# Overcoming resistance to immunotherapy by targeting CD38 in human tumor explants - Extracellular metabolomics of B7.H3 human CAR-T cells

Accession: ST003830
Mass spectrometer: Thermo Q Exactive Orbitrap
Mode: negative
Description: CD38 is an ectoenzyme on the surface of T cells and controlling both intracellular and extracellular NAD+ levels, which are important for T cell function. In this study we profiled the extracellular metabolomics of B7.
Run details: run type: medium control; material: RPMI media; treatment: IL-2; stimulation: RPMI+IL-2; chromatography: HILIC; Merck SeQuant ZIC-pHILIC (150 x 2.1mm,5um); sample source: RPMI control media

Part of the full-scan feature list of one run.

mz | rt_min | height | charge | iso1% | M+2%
85.999 | 0.05 | 7.7e5 | - | - | -
106.041 | 0.11 | 1.1e6 | - | - | -
232.924 | 0.11 | 6.0e5 | - | - | -
145.052 | 0.11 | 5.2e5 | - | - | -
132.056 | 0.11 | 5.0e5 | - | - | -
121.052 | 0.11 | 4.9e5 | - | - | -
163.062 | 0.11 | 4.3e5 | - | - | -
171.067 | 0.11 | 2.5e5 | - | - | -
83.025 | 0.17 | 4.3e5 | - | - | -
148.051 | 0.17 | 4.0e5 | - | - | -
136.051 | 0.17 | 3.8e5 | - | - | -
108.020 | 0.17 | 2.5e5 | - | - | -
132.056 | 0.25 | 7.5e5 | - | - | -
232.924 | 0.25 | 7.5e5 | - | - | -
131.036 | 0.25 | 7.4e5 | - | - | -
145.052 | 0.25 | 5.8e5 | - | - | -
121.052 | 0.25 | 4.7e5 | - | - | -
163.062 | 0.25 | 4.5e5 | - | - | -
148.051 | 0.25 | 4.4e5 | - | - | -
171.067 | 0.25 | 3.3e5 | - | - | -
118.041 | 0.25 | 3.3e5 | - | - | -
175.062 | 0.25 | 3.1e5 | - | - | -
130.041 | 0.25 | 2.6e5 | - | - | -
106.041 | 0.35 | 1.4e6 | - | - | -
109.040 | 0.35 | 7.4e5 | - | - | -
145.052 | 0.35 | 5.7e5 | - | - | -
132.056 | 0.35 | 5.6e5 | - | - | -
121.052 | 0.35 | 5.6e5 | - | - | -
232.924 | 0.35 | 5.5e5 | - | - | -
163.062 | 0.35 | 4.5e5 | - | - | -
148.051 | 0.35 | 3.7e5 | - | - | -
108.020 | 0.35 | 2.4e5 | - | - | -
117.928 | 0.45 | 3.7e5 | - | - | -
100.985 | 0.49 | 9.4e5 | - | - | -
96.977 | 0.59 | 5.5e5 | - | - | -
106.041 | 0.60 | 1.6e6 | - | - | -
132.056 | 0.60 | 9.1e5 | - | - | -
145.052 | 0.60 | 6.8e5 | - | - | -
121.052 | 0.60 | 6.1e5 | - | - | -
171.067 | 0.60 | 4.5e5 | - | - | -
118.041 | 0.60 | 3.2e5 | - | - | -
196.903 | 0.60 | 2.9e5 | - | - | -
100.985 | 0.66 | 1.0e6 | - | - | -
132.056 | 0.70 | 6.9e5 | - | - | -
163.062 | 0.70 | 3.8e5 | - | - | -
133.052 | 0.70 | 3.8e5 | - | - | -
148.051 | 0.70 | 3.5e5 | - | - | -
118.041 | 0.70 | 2.4e5 | - | - | -
131.036 | 0.82 | 1.2e6 | - | - | -
122.036 | 0.82 | 1.0e6 | - | - | -
163.062 | 0.82 | 8.1e5 | - | - | -
134.036 | 0.82 | 7.0e5 | - | - | -
175.062 | 0.82 | 6.0e5 | - | - | -
136.051 | 0.82 | 5.5e5 | - | - | -
108.020 | 0.82 | 5.2e5 | - | - | -
202.073 | 0.82 | 3.8e5 | - | - | -
119.025 | 0.82 | 3.7e5 | - | - | -
149.046 | 0.82 | 3.6e5 | - | - | -
179.057 | 0.82 | 3.5e5 | - | - | -
161.047 | 0.82 | 3.4e5 | - | - | -
137.035 | 0.82 | 3.2e5 | - | - | -
150.031 | 0.82 | 3.1e5 | - | - | -
162.067 | 0.82 | 3.1e5 | - | - | -
124.051 | 0.82 | 3.1e5 | - | - | -
160.051 | 0.82 | 2.8e5 | - | - | -
164.046 | 0.82 | 2.8e5 | - | - | -
173.046 | 0.82 | 2.8e5 | - | - | -
121.040 | 0.82 | 2.7e5 | - | - | -
125.035 | 0.82 | 2.7e5 | - | - | -
146.036 | 0.82 | 2.6e5 | - | - | -
191.057 | 0.82 | 2.6e5 | - | - | -
123.020 | 0.82 | 2.6e5 | - | - | -
123.056 | 0.82 | 2.5e5 | - | - | -
178.062 | 0.82 | 2.5e5 | - | - | -
166.061 | 0.82 | 2.4e5 | - | - | -
152.046 | 0.82 | 2.4e5 | - | - | -
106.041 | 0.84 | 2.1e6 | - | - | -
145.052 | 0.84 | 1.2e6 | - | - | -
121.052 | 0.84 | 8.9e5 | - | - | -
148.051 | 0.84 | 8.3e5 | - | - | -
133.052 | 0.84 | 6.7e5 | - | - | -
118.041 | 0.84 | 5.7e5 | - | - | -
157.052 | 0.84 | 5.3e5 | - | - | -
159.067 | 0.84 | 4.5e5 | - | - | -
147.067 | 0.84 | 3.9e5 | - | - | -
120.056 | 0.84 | 3.6e5 | - | - | -
186.078 | 0.84 | 3.2e5 | - | - | -
187.062 | 0.84 | 3.1e5 | - | - | -
189.078 | 0.84 | 3.1e5 | - | - | -
150.067 | 0.84 | 3.1e5 | - | - | -
172.062 | 0.84 | 2.8e5 | - | - | -
177.078 | 0.84 | 2.8e5 | - | - | -
216.089 | 0.84 | 2.7e5 | - | - | -
214.073 | 0.84 | 2.6e5 | - | - | -
132.056 | 0.86 | 1.8e6 | - | - | -
232.924 | 0.86 | 8.8e5 | - | - | -
171.067 | 0.86 | 7.7e5 | - | - | -
154.947 | 0.86 | 7.1e5 | - | - | -
130.041 | 0.86 | 4.9e5 | - | - | -
198.078 | 0.86 | 3.3e5 | - | - | -
